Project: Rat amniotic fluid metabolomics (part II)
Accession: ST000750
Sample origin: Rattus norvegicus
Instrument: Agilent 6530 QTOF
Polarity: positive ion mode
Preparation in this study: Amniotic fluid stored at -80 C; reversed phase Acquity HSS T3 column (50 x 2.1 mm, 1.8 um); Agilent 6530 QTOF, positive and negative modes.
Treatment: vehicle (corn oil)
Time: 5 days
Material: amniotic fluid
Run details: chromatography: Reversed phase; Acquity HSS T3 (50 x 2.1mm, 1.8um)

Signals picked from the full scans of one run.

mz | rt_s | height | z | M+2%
206.045 | 111 | 2.7e3 | - | -
186.059 | 111 | 2.6e3 | - | -
184.054 | 111 | 2.7e3 | - | -
276.144 | 112 | 9.3e3 | 1 | -
167.015 | 112 | 3.1e3 | - | -
177.949 | 113 | 2.7e3 | - | -
155.081 | 114 | 2.3e3 | - | -
203.052 | 114 | 2.3e3 | - | -
239.107 | 115 | 2.1e3 | - | -
249.055 | 115 | 4.1e3 | - | -
110.009 | 115 | 3.5e3 | - | -
297.107 | 115 | 2.8e3 | 1 | -
126.980 | 116 | 3.5e3 | - | -
375.116 | 116 | 4.5e3 | - | -
228.084 | 117 | 2.6e3 | - | -
126.086 | 117 | 2.3e3 | - | -
262.165 | 117 | 4.4e3 | - | -
212.092 | 119 | 7.9e3 | - | -
194.117 | 119 | 5.3e3 | - | -
182.985 | 119 | 4.7e3 | - | -
126.981 | 120 | 3.7e3 | - | -
97.970 | 120 | 3.3e3 | - | -
132.003 | 122 | 2.9e3 | - | -
142.965 | 122 | 3.4e3 | - | -
258.120 | 122 | 2.2e3 | - | -
148.057 | 124 | 1.0e4 | - | -
169.048 | 124 | 6.0e3 | - | -
297.102 | 125 | 1.2e4 | 1 | 7
102.527 | 125 | 2.4e3 | - | -
142.098 | 126 | 8.0e3 | 1 | -
157.096 | 126 | 2.5e3 | - | -
293.072 | 126 | 3.9e3 | - | -
271.099 | 126 | 2.6e3 | - | -
227.138 | 128 | 2.5e3 | - | -
228.084 | 129 | 3.5e3 | - | -
187.040 | 129 | 2.4e3 | - | -
232.082 | 129 | 2.2e3 | - | -
136.075 | 130 | 1.3e4 | - | -
94.065 | 130 | 1.1e4 | 1 | -
163.086 | 130 | 8.9e3 | - | -
227.141 | 130 | 2.8e3 | - | -
120.054 | 130 | 2.4e3 | - | -
196.029 | 130 | 4.4e3 | - | -
127.048 | 131 | 2.7e3 | - | -
240.084 | 131 | 2.3e3 | - | -
127.044 | 131 | 2.2e3 | - | -
161.019 | 132 | 2.9e3 | - | -
126.980 | 133 | 4.0e3 | - | -
185.045 | 133 | 2.7e3 | - | -
234.170 | 133 | 2.2e3 | - | -
241.155 | 133 | 2.7e3 | - | -
190.142 | 134 | 2.2e3 | - | -
245.150 | 134 | 7.5e3 | - | -
226.108 | 135 | 3.6e3 | - | -
203.050 | 135 | 2.4e3 | - | -
184.094 | 135 | 3.0e3 | - | -
185.040 | 135 | 2.6e3 | - | -
217.154 | 136 | 2.9e3 | - | -
140.068 | 136 | 2.6e3 | - | -
144.101 | 137 | 4.8e3 | - | -
126.981 | 138 | 4.0e3 | - | -
297.108 | 138 | 2.3e3 | - | -
158.003 | 138 | 4.5e3 | - | -
97.971 | 138 | 3.0e3 | - | -
172.977 | 139 | 1.0e4 | - | -
298.114 | 139 | 2.5e3 | 1 | -
167.014 | 140 | 4.6e3 | - | -
320.097 | 140 | 5.1e3 | - | -
272.135 | 140 | 2.8e3 | 1 | -
175.084 | 143 | 5.0e3 | - | -
147.077 | 143 | 3.4e3 | - | -
250.003 | 145 | 1.3e4 | - | -
172.063 | 145 | 2.5e3 | - | -
729.227 | 146 | 2.7e3 | - | -
720.077 | 146 | 2.2e3 | - | -
946.259 | 146 | 2.3e3 | 1 | -
148.041 | 147 | 9.0e3 | - | -
467.051 | 147 | 3.5e3 | - | -
540.179 | 147 | 3.2e3 | 1 | -
93.039 | 147 | 3.1e3 | - | -
758.188 | 147 | 2.9e3 | - | -
520.177 | 147 | 2.6e3 | - | -
585.144 | 147 | 2.5e3 | - | -
564.132 | 147 | 2.2e3 | - | -
571.114 | 147 | 5.0e3 | - | -
714.218 | 147 | 4.8e3 | 1 | -
204.006 | 147 | 4.0e3 | - | -
511.018 | 147 | 2.7e3 | - | -
489.035 | 147 | 2.5e3 | - | -
391.062 | 147 | 2.3e3 | - | -
331.131 | 148 | 1.3e4 | 1 | -
397.079 | 148 | 9.8e3 | 1 | -
451.621 | 148 | 6.7e3 | 2 | -
572.119 | 148 | 6.5e3 | 1 | -
765.202 | 148 | 6.3e3 | 1 | -
550.138 | 148 | 5.9e3 | 1 | -
737.199 | 148 | 4.9e3 | 1 | -
549.132 | 148 | 4.4e3 | - | -
685.264 | 148 | 4.1e3 | 1 | -
594.105 | 148 | 3.5e3 | - | -
